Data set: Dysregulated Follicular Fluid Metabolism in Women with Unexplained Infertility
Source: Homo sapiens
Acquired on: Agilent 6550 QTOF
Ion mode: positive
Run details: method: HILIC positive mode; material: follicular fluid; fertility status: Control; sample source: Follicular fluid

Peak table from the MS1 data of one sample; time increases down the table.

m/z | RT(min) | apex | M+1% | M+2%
436.2232 | 10.46 | 4.4e2 | - | -
347.9509 | 10.46 | 4.3e2 | - | -
402.2084 | 10.54 | 1.8e3 | - | -
236.0910 | 10.54 | 1.2e3 | - | -
444.0522 | 10.54 | 7.6e2 | - | -
717.0535 | 10.54 | 4.8e2 | - | -
225.0855 | 10.54 | 4.7e2 | - | -
679.4758 | 10.54 | 4.3e2 | - | -
276.1428 | 10.54 | 4.3e2 | - | -
403.0809 | 10.60 | 8.0e2 | - | -
201.0737 | 10.60 | 7.6e2 | - | -
217.1342 | 10.60 | 7.3e2 | - | -
101.0944 | 10.60 | 6.3e2 | - | -
153.0385 | 10.74 | 1.5e3 | - | -
328.1362 | 10.74 | 1.3e3 | - | -
282.1152 | 10.74 | 7.2e2 | - | -
246.1299 | 10.74 | 6.3e2 | - | -
438.3734 | 10.74 | 4.5e2 | - | -
274.0836 | 10.91 | 2.8e3 | - | -
332.7845 | 10.91 | 7.1e2 | - | -
127.0484 | 11.01 | 7.6e3 | - | -
320.0322 | 11.01 | 3.7e3 | - | -
304.1726 | 11.01 | 3.7e3 | 21 | -
161.0245 | 11.01 | 2.6e3 | - | -
157.0728 | 11.01 | 2.4e3 | - | -
165.0561 | 11.01 | 1.5e3 | - | -
358.0080 | 11.01 | 1.3e3 | - | -
180.0837 | 11.01 | 1.3e3 | - | -
163.0407 | 11.06 | 8.0e3 | - | -
121.0310 | 11.06 | 7.5e3 | - | -
187.0761 | 11.06 | 5.7e3 | - | -
141.0350 | 11.06 | 4.9e3 | - | -
237.0230 | 11.06 | 4.7e3 | - | -
200.0718 | 11.06 | 4.7e3 | - | -
145.0298 | 11.06 | 4.2e3 | - | -
120.0104 | 11.06 | 3.4e3 | - | -
175.0391 | 11.06 | 2.7e3 | - | -
148.0781 | 11.06 | 2.3e3 | - | -
310.1457 | 11.06 | 2.2e3 | - | -
270.0986 | 11.06 | 2.2e3 | - | -
199.0763 | 11.06 | 2.0e3 | - | -
189.0566 | 11.06 | 2.0e3 | - | -
211.0701 | 11.06 | 1.9e3 | - | -
198.0927 | 11.06 | 1.9e3 | - | -
233.0817 | 11.06 | 1.7e3 | - | -
255.0326 | 11.06 | 1.4e3 | - | -
440.2486 | 11.06 | 1.4e3 | - | -
189.0906 | 11.06 | 1.2e3 | - | -
167.0355 | 11.06 | 1.1e3 | - | -
313.2709 | 11.06 | 9.5e2 | - | -
169.0656 | 11.06 | 9.5e2 | - | -
111.0089 | 11.06 | 8.3e2 | - | -
302.3023 | 11.06 | 7.6e2 | - | -
408.1990 | 11.06 | 7.6e2 | - | -
173.0611 | 11.14 | 7.3e3 | - | -
193.0514 | 11.14 | 5.8e3 | 18 | 21
115.0195 | 11.14 | 4.2e3 | - | -
171.0458 | 11.14 | 4.0e3 | - | -
219.1003 | 11.14 | 3.8e3 | - | -
103.0195 | 11.14 | 3.7e3 | - | -
340.9950 | 11.14 | 3.1e3 | - | -
359.0054 | 11.14 | 3.0e3 | - | -
113.0025 | 11.14 | 2.4e3 | - | -
201.0936 | 11.14 | 2.3e3 | - | -
162.0600 | 11.14 | 2.1e3 | - | -
120.0625 | 11.14 | 2.0e3 | - | -
230.1034 | 11.14 | 2.0e3 | - | -
162.0731 | 11.14 | 1.9e3 | - | -
147.0089 | 11.14 | 1.6e3 | - | -
107.0148 | 11.14 | 1.4e3 | - | -
155.0486 | 11.14 | 1.2e3 | - | -
144.0449 | 11.14 | 1.2e3 | - | -
168.9754 | 11.14 | 1.0e3 | - | -
233.1165 | 11.14 | 1.0e3 | - | -
106.9783 | 11.14 | 9.8e2 | - | -
420.3149 | 11.14 | 8.8e2 | - | -
220.0793 | 11.19 | 8.1e3 | - | -
132.9711 | 11.19 | 4.3e3 | - | -
360.0945 | 11.19 | 3.2e3 | - | -
129.0348 | 11.19 | 2.8e3 | - | -
144.0636 | 11.19 | 2.2e3 | - | -
238.9822 | 11.19 | 2.1e3 | - | -
312.1092 | 11.19 | 2.1e3 | - | -
104.9993 | 11.19 | 2.1e3 | - | -
412.0524 | 11.19 | 2.0e3 | - | -
132.9928 | 11.19 | 1.9e3 | - | -
134.0280 | 11.19 | 1.9e3 | - | -
193.0095 | 11.19 | 1.8e3 | - | -
152.0483 | 11.19 | 1.6e3 | - | -
176.0367 | 11.19 | 1.4e3 | - | -
143.0505 | 11.19 | 1.3e3 | - | -
319.0442 | 11.19 | 1.3e3 | - | -
231.0779 | 11.19 | 1.3e3 | - | -
101.0039 | 11.19 | 1.2e3 | - | -
274.8273 | 11.19 | 1.2e3 | - | -
104.0156 | 11.19 | 1.1e3 | - | -
298.9488 | 11.19 | 9.4e2 | - | -
163.0741 | 11.19 | 9.0e2 | - | -
122.0800 | 11.31 | 2.5e3 | - | -
238.0622 | 11.31 | 1.9e3 | - | -
304.0762 | 11.31 | 1.8e3 | - | -
365.1027 | 11.31 | 1.7e3 | - | -
379.1016 | 11.31 | 1.3e3 | - | -
308.7588 | 11.31 | 1.3e3 | - | -
366.7178 | 11.31 | 1.2e3 | - | -
302.0683 | 11.31 | 1.2e3 | - | -
392.7396 | 11.31 | 1.2e3 | - | -
187.0562 | 11.31 | 1.1e3 | - | -
247.1635 | 11.31 | 9.6e2 | - | -
158.0379 | 11.31 | 9.2e2 | - | -
219.0858 | 11.36 | 5.0e3 | - | -
191.0124 | 11.36 | 4.1e3 | - | -
242.0614 | 11.36 | 3.5e3 | - | -
305.0654 | 11.36 | 2.2e3 | - | -
143.0618 | 11.36 | 1.5e3 | - | -
423.1066 | 11.36 | 1.5e3 | - | -
255.1001 | 11.36 | 1.5e3 | - | -
463.1000 | 11.36 | 1.2e3 | - | -
244.1168 | 11.36 | 1.2e3 | - | -
310.7564 | 11.36 | 1.1e3 | - | -
178.0248 | 11.36 | 1.0e3 | - | -
216.8692 | 11.36 | 9.9e2 | - | -
319.0773 | 11.36 | 8.8e2 | - | -
281.0286 | 11.43 | 7.3e3 | 24 | -
280.0321 | 11.43 | 2.2e3 | - | -
381.0783 | 11.43 | 2.1e3 | - | -
118.0636 | 11.43 | 1.4e3 | - | -
495.1451 | 11.43 | 1.4e3 | - | -
393.1167 | 11.43 | 1.2e3 | - | -
268.1164 | 11.43 | 1.1e3 | - | -
145.0964 | 11.43 | 1.0e3 | - | -
250.9852 | 11.48 | 8.9e3 | - | -
276.1006 | 11.48 | 8.1e3 | - | -
252.1053 | 11.48 | 7.8e3 | - | -
223.0670 | 11.48 | 7.6e3 | - | -
201.0872 | 11.48 | 6.8e3 | - | -
131.0517 | 11.48 | 5.8e3 | - | -
302.1565 | 11.48 | 5.7e3 | - | -
234.0936 | 11.48 | 5.6e3 | - | -
246.0777 | 11.48 | 4.8e3 | - | -
114.0540 | 11.48 | 4.2e3 | - | -
142.0480 | 11.48 | 3.4e3 | - | -
222.0768 | 11.48 | 3.2e3 | - | -
174.0745 | 11.48 | 3.0e3 | - | -
199.1162 | 11.48 | 2.7e3 | - | -
132.0635 | 11.48 | 2.7e3 | - | -
170.0894 | 11.48 | 2.4e3 | - | -
132.0744 | 11.48 | 2.3e3 | - | -
240.0874 | 11.48 | 2.1e3 | - | -
190.0304 | 11.48 | 1.8e3 | - | -
261.0878 | 11.48 | 1.6e3 | - | -
335.0962 | 11.48 | 1.5e3 | - | -
169.0612 | 11.48 | 1.3e3 | - | -
419.0833 | 11.48 | 1.3e3 | - | -
257.0934 | 11.48 | 1.2e3 | - | -
198.0851 | 11.48 | 1.2e3 | - | -
267.1247 | 11.48 | 1.2e3 | - | -
194.9716 | 11.48 | 1.1e3 | - | -
331.1444 | 11.48 | 9.8e2 | - | -
391.1670 | 11.57 | 8.5e3 | - | -
289.1187 | 11.57 | 8.1e3 | - | -
224.0895 | 11.57 | 4.1e3 | - | -
116.0692 | 11.57 | 3.9e3 | - | -
254.1029 | 11.57 | 3.7e3 | - | -
303.0649 | 11.57 | 3.1e3 | - | -
104.0691 | 11.57 | 3.0e3 | - | -
101.0704 | 11.57 | 2.9e3 | - | -
319.1293 | 11.57 | 2.8e3 | - | -
417.1758 | 11.57 | 2.5e3 | - | -
347.1377 | 11.57 | 2.1e3 | - | -
301.1198 | 11.57 | 1.4e3 | - | -
202.2253 | 11.57 | 1.4e3 | - | -
107.0485 | 11.57 | 1.2e3 | - | -
355.0110 | 11.57 | 1.1e3 | - | -
287.1027 | 11.57 | 1.1e3 | - | -
548.2315 | 11.57 | 1.1e3 | - | -
508.2394 | 11.57 | 1.0e3 | - | -
190.9292 | 11.57 | 1.0e3 | - | -
176.0901 | 11.63 | 3.0e3 | - | -
277.1068 | 11.63 | 2.6e3 | - | -
104.1059 | 11.63 | 2.6e3 | - | -
134.9680 | 11.63 | 1.8e3 | - | -
293.1137 | 11.63 | 1.8e3 | - | -
327.1546 | 11.63 | 1.8e3 | - | -
483.0894 | 11.63 | 1.5e3 | - | -
378.1650 | 11.63 | 1.2e3 | - | -
226.0773 | 11.63 | 1.1e3 | - | -
141.0642 | 11.63 | 1.1e3 | - | -
105.0688 | 11.63 | 1.0e3 | - | -
497.1055 | 11.63 | 1.0e3 | - | -
364.1491 | 11.63 | 9.8e2 | - | -
368.7157 | 11.63 | 9.5e2 | - | -
366.1315 | 11.70 | 2.9e3 | 39 | -
160.1309 | 11.70 | 2.1e3 | - | -
327.1697 | 11.70 | 1.8e3 | - | -
140.0684 | 11.70 | 1.4e3 | - | -
460.2142 | 11.70 | 1.3e3 | - | -
229.0975 | 11.70 | 1.1e3 | - | -
467.2615 | 11.70 | 1.1e3 | - | -
282.1528 | 11.70 | 9.9e2 | - | -
